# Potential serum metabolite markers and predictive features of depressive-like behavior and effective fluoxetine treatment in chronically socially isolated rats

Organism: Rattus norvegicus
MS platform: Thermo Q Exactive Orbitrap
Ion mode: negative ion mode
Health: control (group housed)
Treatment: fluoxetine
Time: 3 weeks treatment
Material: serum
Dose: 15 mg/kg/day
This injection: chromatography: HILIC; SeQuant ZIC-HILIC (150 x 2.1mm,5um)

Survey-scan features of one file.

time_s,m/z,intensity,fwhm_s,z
1209,354.9571,1.8e4,46,-
1209,136.9109,1.5e4,212,-
1209,77.0155,1.3e4,26,-
1209,125.8744,1.2e4,76,-
1209,130.8763,1.2e4,40,-
1209,150.9551,9.8e3,40,-
1209,124.8869,9.0e3,76,-
1213,146.9624,4.2e5,40,1
1213,118.9675,1.1e5,36,-
1213,128.8794,8.1e4,56,-
1213,188.9725,8.0e4,40,-
1213,242.9436,7.0e4,46,1
1213,164.9282,5.4e4,46,-
1213,180.9005,3.0e4,488,-
1213,174.9490,3.0e4,36,-
1213,191.9332,2.7e4,528,-
1213,191.9471,2.6e4,40,-
1213,174.9633,2.5e4,33,-
1213,197.8905,2.4e4,119,-
1213,318.9070,1.8e4,46,-
1213,392.9664,1.3e4,30,-
1213,235.9726,1.1e4,40,-
1213,174.8657,1.1e4,73,-
1213,174.9473,1.1e4,40,-
1213,318.9295,1.1e4,26,-
1213,460.9541,9.3e3,40,-
1213,89.0377,9.2e3,17,-
1213,216.9670,8.3e3,36,-
1213,174.9696,7.8e3,26,-
1216,310.9309,1.9e4,53,-
1216,416.9277,1.9e4,33,-
1219,286.9696,3.8e4,59,-
1219,77.0157,1.5e4,53,-
1219,219.9861,1.3e4,40,-
1219,388.8739,1.2e4,66,-
1219,386.8942,1.2e4,69,-
1219,221.9927,1.1e4,40,-
1226,118.9054,2.1e5,33,-
1226,214.8977,4.1e4,341,-
1226,263.0084,2.8e4,69,-
